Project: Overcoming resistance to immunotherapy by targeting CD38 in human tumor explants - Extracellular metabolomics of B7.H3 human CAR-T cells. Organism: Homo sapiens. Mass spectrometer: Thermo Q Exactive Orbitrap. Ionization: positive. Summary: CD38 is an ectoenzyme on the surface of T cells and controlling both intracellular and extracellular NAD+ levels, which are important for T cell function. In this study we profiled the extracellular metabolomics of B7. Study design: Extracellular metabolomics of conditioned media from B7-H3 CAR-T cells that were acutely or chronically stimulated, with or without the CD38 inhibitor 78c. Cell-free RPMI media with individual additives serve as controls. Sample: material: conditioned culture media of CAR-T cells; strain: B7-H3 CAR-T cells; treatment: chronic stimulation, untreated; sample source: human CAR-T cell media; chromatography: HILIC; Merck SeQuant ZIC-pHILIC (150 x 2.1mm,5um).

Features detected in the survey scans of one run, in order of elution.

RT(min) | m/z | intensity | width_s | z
8.00 | 759.214 | 3.5e5 | 8 | -
8.00 | 175.169 | 2.9e5 | 13 | -
8.00 | 244.166 | 2.6e5 | 10 | -
8.00 | 657.128 | 2.5e5 | 8 | -
8.00 | 336.062 | 2.5e5 | 6 | -
8.00 | 400.244 | 2.3e5 | 65 | -
8.02 | 204.087 | 2.5e6 | 15 | 1
8.02 | 130.086 | 1.7e6 | 6 | -
8.02 | 145.050 | 1.7e6 | 15 | -
8.02 | 495.076 | 1.6e6 | 13 | 1
8.02 | 302.071 | 1.6e6 | 18 | -
8.02 | 127.039 | 1.4e6 | 14 | -
8.02 | 413.084 | 1.4e6 | 14 | 1
8.02 | 85.028 | 1.1e6 | 17 | -
8.02 | 578.155 | 1.1e6 | 10 | -
8.02 | 368.136 | 7.7e5 | 13 | -
8.02 | 157.097 | 7.0e5 | 16 | -
8.02 | 403.230 | 5.3e5 | 14 | -
8.02 | 489.124 | 4.5e5 | 16 | -
8.02 | 163.060 | 4.3e5 | 16 | -
8.02 | 97.029 | 3.9e5 | 13 | -
8.02 | 412.088 | 3.5e5 | 14 | -
8.02 | 192.102 | 2.8e5 | 16 | -
8.02 | 594.129 | 2.7e5 | 9 | -
8.02 | 323.000 | 2.7e5 | 20 | -
8.02 | 549.198 | 2.4e5 | 10 | -
8.04 | 406.080 | 1.7e6 | 14 | -
8.04 | 307.026 | 1.2e6 | 20 | -
8.04 | 490.121 | 8.7e5 | 17 | 1
8.04 | 194.118 | 8.6e5 | 73 | -
8.04 | 261.121 | 7.6e5 | 22 | -
8.04 | 494.080 | 7.3e5 | 15 | -
8.04 | 595.126 | 5.5e5 | 10 | 1
8.04 | 362.086 | 5.4e5 | 12 | -
8.04 | 274.103 | 4.7e5 | 18 | -
8.04 | 219.027 | 3.8e5 | 9 | -
8.04 | 574.196 | 3.5e5 | 12 | -
8.04 | 511.050 | 3.5e5 | 14 | -
8.04 | 683.125 | 3.0e5 | 10 | -
8.04 | 213.064 | 2.8e5 | 16 | -
8.04 | 198.098 | 2.4e5 | 12 | -
8.04 | 682.128 | 2.4e5 | 10 | -
8.06 | 176.105 | 1.0e6 | 14 | -
8.06 | 129.102 | 1.0e6 | 15 | -
8.06 | 156.102 | 7.8e5 | 15 | -
8.06 | 281.030 | 5.2e5 | 16 | -
8.06 | 301.075 | 3.7e5 | 20 | -
8.06 | 406.132 | 3.4e5 | 12 | -
8.06 | 297.078 | 3.4e5 | 15 | -
8.06 | 855.841 | 3.1e5 | 12 | -
8.06 | 218.114 | 3.1e5 | 15 | -
8.06 | 602.190 | 2.9e5 | 13 | -
8.06 | 363.079 | 2.4e5 | 15 | -
8.07 | 287.081 | 1.5e6 | 10 | 1
8.07 | 175.100 | 9.1e5 | 13 | -
8.07 | 472.184 | 7.4e5 | 14 | -
8.07 | 240.108 | 4.2e5 | 8 | -
8.07 | 376.102 | 3.8e5 | 10 | -
8.07 | 403.015 | 3.0e5 | 22 | -
8.09 | 297.094 | 1.6e6 | 10 | 1
8.09 | 188.092 | 5.2e5 | 12 | -
8.09 | 348.069 | 4.3e5 | 12 | -
8.09 | 382.151 | 4.1e5 | 16 | -
8.09 | 520.145 | 3.9e5 | 10 | -
8.09 | 225.098 | 3.2e5 | 14 | -
8.09 | 155.082 | 2.6e5 | 33 | -
8.11 | 332.095 | 2.4e6 | 13 | 1
8.11 | 310.113 | 1.8e6 | 14 | 1
8.11 | 222.043 | 1.0e6 | 27 | -
8.11 | 302.135 | 8.4e5 | 16 | -
8.11 | 150.076 | 5.6e5 | 15 | -
8.11 | 380.048 | 5.1e5 | 21 | -
8.11 | 188.053 | 2.5e5 | 9 | -
8.11 | 534.166 | 2.4e5 | 8 | -
8.13 | 392.193 | 2.5e6 | 12 | 1
8.13 | 241.130 | 2.5e6 | 15 | -
8.13 | 349.052 | 1.7e6 | 10 | 1
8.13 | 385.129 | 1.4e6 | 15 | -
8.13 | 203.139 | 9.6e5 | 16 | -
8.13 | 246.108 | 7.4e5 | 17 | -
8.13 | 284.135 | 6.3e5 | 16 | -
8.13 | 84.081 | 5.5e5 | 14 | -
8.13 | 232.093 | 2.7e5 | 13 | -
8.15 | 229.082 | 5.9e5 | 13 | -
8.15 | 318.129 | 4.6e5 | 13 | -
8.15 | 951.489 | 3.5e5 | 13 | -
8.15 | 310.065 | 2.4e5 | 9 | -
8.17 | 167.051 | 4.9e5 | 20 | -
8.17 | 341.084 | 4.6e5 | 9 | -
8.17 | 153.066 | 2.6e5 | 14 | -
8.19 | 204.098 | 1.0e6 | 15 | -
8.19 | 244.064 | 6.0e5 | 12 | -
8.19 | 277.031 | 3.3e5 | 7 | -
8.19 | 261.054 | 3.2e5 | 8 | -
8.19 | 261.156 | 2.4e5 | 10 | -
8.21 | 310.096 | 1.6e6 | 10 | 1
8.21 | 951.045 | 1.4e6 | 24 | -
8.21 | 198.088 | 1.3e6 | 12 | -
8.21 | 106.086 | 1.0e6 | 16 | -
8.21 | 192.087 | 1.0e6 | 9 | -
8.21 | 149.024 | 9.3e5 | 70 | -
8.21 | 173.092 | 8.1e5 | 15 | -
8.21 | 333.019 | 6.7e5 | 17 | -
8.21 | 237.108 | 4.2e5 | 16 | -
8.21 | 279.159 | 3.7e5 | 67 | -
8.21 | 365.174 | 3.7e5 | 20 | -
8.21 | 350.088 | 2.5e5 | 15 | -
8.21 | 251.988 | 2.3e5 | 17 | -
8.23 | 292.085 | 8.6e5 | 12 | -
8.23 | 222.097 | 5.2e5 | 25 | -
8.23 | 419.164 | 4.7e5 | 10 | -
8.23 | 164.067 | 4.1e5 | 32 | -
8.23 | 855.739 | 3.3e5 | 16 | -
8.23 | 261.108 | 3.1e5 | 13 | -
8.23 | 169.134 | 2.7e5 | 67 | -
8.23 | 212.104 | 2.7e5 | 9 | -
8.23 | 166.041 | 2.6e5 | 8 | -
8.25 | 950.711 | 1.8e6 | 10 | -
8.25 | 950.823 | 1.4e6 | 25 | 3
8.25 | 165.996 | 4.1e5 | 13 | -
8.25 | 210.017 | 3.6e5 | 13 | -
8.25 | 141.030 | 3.0e5 | 25 | -
8.25 | 337.161 | 2.9e5 | 15 | -
8.27 | 74.024 | 1.8e6 | 13 | -
8.27 | 102.055 | 1.3e6 | 15 | -
8.27 | 226.071 | 9.4e5 | 15 | -
8.27 | 950.600 | 9.0e5 | 16 | 3
8.27 | 243.109 | 6.1e5 | 16 | -
8.27 | 855.939 | 4.8e5 | 5 | -
8.27 | 232.082 | 3.9e5 | 32 | -
8.27 | 395.166 | 3.0e5 | 15 | -
8.27 | 856.140 | 2.9e5 | 17 | -
8.29 | 283.140 | 2.6e6 | 17 | 1
8.29 | 114.066 | 1.8e6 | 16 | -
8.29 | 142.074 | 1.3e6 | 15 | -
8.29 | 75.026 | 1.3e6 | 13 | -
8.29 | 158.056 | 4.3e5 | 15 | -
8.29 | 331.099 | 3.9e5 | 7 | -
8.31 | 238.071 | 2.4e6 | 12 | 1
8.31 | 231.145 | 1.5e6 | 13 | -
8.31 | 167.053 | 1.3e6 | 13 | -
8.31 | 204.009 | 1.2e6 | 9 | -
8.31 | 951.379 | 6.4e5 | 17 | -
8.31 | 148.043 | 5.5e5 | 12 | -
8.31 | 457.149 | 4.6e5 | 9 | -
8.31 | 300.645 | 4.3e5 | 46 | -
8.31 | 377.141 | 3.8e5 | 10 | -
8.31 | 178.123 | 3.4e5 | 57 | -
8.31 | 173.103 | 3.4e5 | 32 | -
8.31 | 359.148 | 2.5e5 | 9 | -
8.31 | 131.016 | 2.4e5 | 15 | -
8.32 | 330.059 | 1.7e6 | 14 | 1
8.32 | 242.066 | 1.5e6 | 10 | 1
8.32 | 166.044 | 5.8e5 | 13 | -
8.32 | 950.490 | 4.9e5 | 10 | -
8.32 | 166.110 | 3.6e5 | 8 | -
8.32 | 441.160 | 3.5e5 | 13 | -
8.32 | 260.076 | 3.5e5 | 37 | -
8.32 | 855.640 | 3.0e5 | 9 | -
8.32 | 525.173 | 2.6e5 | 12 | -
8.34 | 291.640 | 2.1e6 | 48 | -
8.34 | 158.154 | 7.0e5 | 60 | -
8.34 | 255.134 | 5.7e5 | 13 | -
8.34 | 154.044 | 4.5e5 | 16 | -
8.34 | 194.093 | 3.3e5 | 30 | -
8.34 | 856.040 | 3.1e5 | 20 | -
8.34 | 210.088 | 2.9e5 | 29 | -
8.34 | 504.150 | 2.7e5 | 7 | -
8.36 | 90.055 | 2.4e6 | 5 | -
8.36 | 279.119 | 9.5e5 | 13 | -
8.36 | 166.062 | 7.0e5 | 15 | -
8.36 | 391.182 | 5.4e5 | 12 | -
8.36 | 188.103 | 3.1e5 | 15 | -
8.36 | 166.064 | 3.1e5 | 10 | -
8.36 | 388.162 | 2.7e5 | 13 | -
8.38 | 130.159 | 2.0e6 | 97 | -
8.38 | 440.157 | 1.3e6 | 12 | -
8.38 | 387.019 | 7.9e5 | 10 | -
8.38 | 382.064 | 3.7e5 | 10 | -
8.38 | 577.085 | 3.7e5 | 7 | -
8.38 | 296.098 | 3.2e5 | 23 | -
8.38 | 376.085 | 3.2e5 | 21 | -
8.38 | 407.064 | 2.9e5 | 9 | -
8.40 | 287.060 | 2.6e6 | 10 | -
8.40 | 395.133 | 2.3e6 | 9 | 1
8.40 | 225.048 | 1.0e6 | 8 | -
8.40 | 308.046 | 1.0e6 | 12 | -
8.40 | 303.090 | 8.3e5 | 10 | -
8.40 | 373.151 | 7.9e5 | 7 | -
8.40 | 394.137 | 7.6e5 | 10 | -
8.40 | 408.060 | 6.7e5 | 10 | -
8.40 | 251.039 | 5.2e5 | 12 | -
8.40 | 286.064 | 5.1e5 | 12 | -
8.40 | 292.142 | 4.8e5 | 43 | -
8.40 | 137.035 | 4.6e5 | 12 | -
8.40 | 494.152 | 4.2e5 | 9 | -
8.40 | 226.082 | 3.7e5 | 39 | -
8.40 | 411.107 | 3.4e5 | 8 | -
8.40 | 331.024 | 3.3e5 | 12 | -
8.40 | 498.111 | 3.2e5 | 10 | -
